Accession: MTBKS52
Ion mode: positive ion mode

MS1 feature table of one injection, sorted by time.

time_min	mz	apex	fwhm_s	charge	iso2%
6.48	186.961	5.6e1	11	-	-
6.48	729.220	2.0e1	4	-	-
6.48	139.984	1.8e1	4	-	-
6.49	115.968	2.5e1	8	-	-
6.49	131.974	9.1e0	3	-	-
6.49	101.067	4.1e0	3	-	-
6.51	127.966	6.6e0	5	-	-
6.53	171.994	3.0e1	6	-	-
6.53	114.974	1.4e1	11	-	-
6.54	137.979	1.3e1	4	-	-
6.54	117.929	6.2e0	3	-	-
6.55	111.017	8.9e1	5	-	-
6.56	100.510	2.3e1	5	-	-
6.57	100.507	1.8e1	4	-	-
6.57	185.980	5.1e0	5	-	-
6.58	156.998	1.1e1	5	-	-
6.58	131.974	7.1e0	9	-	-
6.59	159.969	1.8e1	4	-	-
6.59	258.894	1.5e1	6	-	-
6.59	110.522	4.1e0	5	-	-
6.59	102.503	5.1e0	5	-	-
6.61	241.908	1.3e1	4	-	-
6.61	114.073	6.5e0	3	-	-
6.62	128.954	9.0e1	46	-	-
6.62	142.968	7.7e0	6	-	-
6.63	141.959	5.8e1	5	-	-
6.63	110.019	3.0e1	6	-	-
6.63	117.962	1.4e1	4	-	-
6.63	223.981	4.1e0	4	-	-
6.64	111.982	3.6e1	4	-	-
6.64	549.297	2.6e1	4	-	-
6.65	143.962	1.5e1	5	-	-
6.66	113.017	9.1e0	5	-	-
6.66	153.980	6.1e0	3	-	-
6.67	147.961	7.1e0	6	-	-
6.68	154.995	2.9e1	9	-	-
6.68	303.879	1.4e1	11	-	-
6.69	112.020	3.4e1	5	-	-
6.70	111.989	2.8e1	4	-	-
6.70	171.993	2.2e1	8	-	-
6.70	112.519	9.1e0	5	-	-
6.75	100.508	2.6e1	4	-	-
6.75	112.967	1.6e1	5	-	-
6.75	151.951	4.1e0	3	-	-
6.75	127.978	3.0e0	3	-	-
6.76	184.990	1.8e1	3	-	-
6.76	142.962	8.1e0	4	-	-
6.76	112.016	4.3e1	6	-	-
6.76	159.971	2.0e1	4	-	-
6.77	112.013	5.0e1	15	-	-
6.77	169.977	2.3e1	4	-	-
6.77	143.961	1.4e1	5	-	-
6.78	236.926	7.1e0	4	-	-
6.79	139.988	2.3e1	5	-	-
6.80	110.517	3.0e0	4	-	-
6.81	113.018	1.1e1	5	-	-
6.82	111.986	3.2e1	2	-	-
6.82	111.516	1.8e1	4	-	-
6.83	110.019	3.5e1	17	-	-
6.83	140.990	9.1e0	5	-	-
6.83	391.277	6.1e0	2	-	-
6.85	182.988	2.2e1	5	-	-
6.86	153.002	5.1e0	4	-	-
6.87	139.021	1.2e1	7	-	-
6.87	141.963	7.8e1	14	-	-
6.87	100.961	6.1e0	4	-	-
6.88	114.061	5.1e0	5	-	-
6.90	143.962	1.5e1	4	-	-
6.91	172.987	1.1e1	8	-	-
6.91	140.968	8.8e0	4	-	-
6.92	137.988	8.6e0	4	-	-
6.92	100.014	6.1e0	5	-	-
6.94	169.986	3.1e1	4	-	-
6.96	111.982	3.6e1	6	-	-
6.96	114.973	1.6e1	10	-	-
6.96	158.004	7.1e0	10	-	-
6.96	126.949	6.3e0	4	-	-
6.97	100.007	7.9e0	3	-	-
6.98	112.521	1.1e1	4	-	-
6.98	110.016	2.6e1	4	-	-
6.99	154.995	3.2e1	7	-	-
7.00	141.964	8.1e1	13	-	-
7.01	156.976	1.8e1	6	-	-
7.01	107.066	4.1e0	4	-	-
7.02	100.510	2.8e1	4	-	-
7.02	117.964	1.4e1	10	-	-
7.02	176.964	5.1e0	4	-	-
7.03	128.955	8.9e1	28	-	-
7.03	142.974	1.4e1	7	-	-
7.03	111.523	1.7e1	8	-	-
7.05	186.957	6.2e1	5	-	-
7.05	159.966	1.6e1	4	-	-
7.06	112.016	5.2e1	12	-	-
7.06	171.993	2.0e1	5	-	-
7.06	138.980	5.1e0	4	-	-
7.07	145.932	1.7e1	4	-	-
7.07	140.997	1.2e1	7	-	-
7.08	130.973	8.8e1	5	-	-
7.08	169.977	2.9e1	3	-	-
7.08	100.505	1.9e1	4	-	-
7.08	260.899	5.1e0	3	-	-
7.10	112.518	9.1e0	4	-	-
7.11	184.979	1.5e1	4	-	-
7.12	186.961	6.5e1	4	-	-
7.14	360.258	1.4e1	3	-	-
7.14	133.104	9.1e0	3	-	-
7.14	114.967	1.4e1	5	-	-
7.15	154.999	2.7e1	4	-	-
7.15	258.890	2.1e1	6	-	-
7.16	139.977	1.7e1	5	-	-
7.16	129.951	9.1e0	5	-	-
7.17	276.211	6.9e1	6	-	-
7.17	697.314	1.9e1	5	-	-
7.17	107.083	1.1e1	6	-	-
7.17	100.026	6.9e0	3	-	-
7.18	186.965	5.9e1	3	-	-
7.18	149.139	4.4e1	3	-	-
7.18	728.309	5.1e0	5	-	-
7.19	385.156	6.9e1	3	-	-
7.19	383.155	6.2e1	3	-	-
7.19	307.089	4.3e1	6	-	-
7.19	374.285	1.3e1	4	-	-
7.20	266.060	6.8e1	3	-	-
7.20	382.138	1.4e1	5	-	-
7.22	557.173	1.4e1	4	-	-
7.22	112.514	5.7e0	7	-	-
7.24	184.982	1.5e1	4	-	-
7.24	165.995	9.1e0	4	-	-
7.24	102.504	5.1e0	4	-	-
7.25	169.981	2.8e1	5	-	-
7.25	155.976	8.1e0	4	-	-
7.26	236.928	6.2e0	3	-	-
7.26	102.087	6.1e0	5	-	-
7.27	102.090	7.1e0	5	-	-
7.29	128.956	8.3e1	11	-	-
7.31	303.881	1.5e1	5	-	-
7.31	110.018	3.3e1	18	-	-
7.31	100.510	1.8e1	11	-	-
7.31	100.014	8.1e0	4	-	-
7.32	128.952	9.3e1	11	-	-
7.32	141.965	7.9e1	7	-	-
7.32	111.522	1.5e1	10	-	-
7.32	112.984	7.5e0	3	-	-
7.34	243.879	6.1e0	4	-	-
7.34	139.010	5.7e0	3	-	-
7.34	138.980	5.1e0	5	-	-
7.36	112.959	2.1e1	11	-	-
7.36	165.981	1.3e1	3	-	-
7.36	331.079	9.1e0	5	-	-
7.37	186.964	6.1e1	4	-	-
7.37	100.511	2.3e1	4	-	-
7.38	142.994	9.1e0	4	-	-
7.40	241.882	2.7e1	5	-	-
7.40	183.003	1.4e1	3	-	-
7.41	139.018	9.1e0	4	-	-
7.41	127.033	6.4e0	5	-	-
7.41	174.958	6.1e0	4	-	-
7.42	114.970	1.6e1	4	-	-
7.42	176.972	1.2e1	3	-	-
7.42	101.065	4.9e0	4	-	-
7.45	169.981	3.1e1	6	-	-
7.46	141.961	9.1e1	24	1	-
7.46	115.969	2.2e1	5	-	-
7.47	145.931	1.6e1	4	-	-
7.47	112.016	6.1e1	28	-	-
7.47	100.507	2.7e1	5	-	-
7.47	171.999	2.6e1	7	-	-
7.47	165.981	1.1e1	5	-	-
7.49	236.935	6.1e0	4	-	-
7.51	128.955	9.1e1	30	-	-
7.51	154.998	3.5e1	4	-	-
7.51	1461.702	9.1e0	4	-	-
7.51	110.517	5.1e0	5	-	-
7.53	186.961	7.4e1	11	-	-
7.53	100.509	2.2e1	3	-	-
7.53	114.968	1.4e1	5	-	-
7.53	224.007	8.1e0	3	-	-
7.54	169.984	2.8e1	4	-	-
7.55	111.518	1.7e1	10	-	-
7.58	184.983	2.9e1	4	-	-
7.58	140.962	1.0e1	6	-	-
7.58	275.886	9.1e0	6	-	-
7.58	530.077	6.1e0	2	-	-
7.58	265.075	3.2e0	4	-	-
7.59	110.020	3.2e1	5	-	-
7.59	113.017	1.1e1	4	-	-
7.60	241.882	2.2e1	5	-	-
7.60	117.933	1.1e1	7	-	-
7.60	199.984	6.1e0	3	-	-
7.61	171.102	2.3e1	4	-	-
7.61	138.967	5.1e0	5	-	-
7.62	149.136	8.9e1	5	-	-
7.62	213.146	4.4e1	3	-	-
7.62	367.156	3.5e1	3	-	-
7.62	386.173	2.5e1	4	-	-
7.62	279.241	1.0e1	3	-	-
7.63	177.129	3.4e1	3	-	-
7.63	172.995	8.4e0	5	-	-
7.63	157.997	4.1e0	6	-	-
7.63	101.958	4.1e0	6	-	-
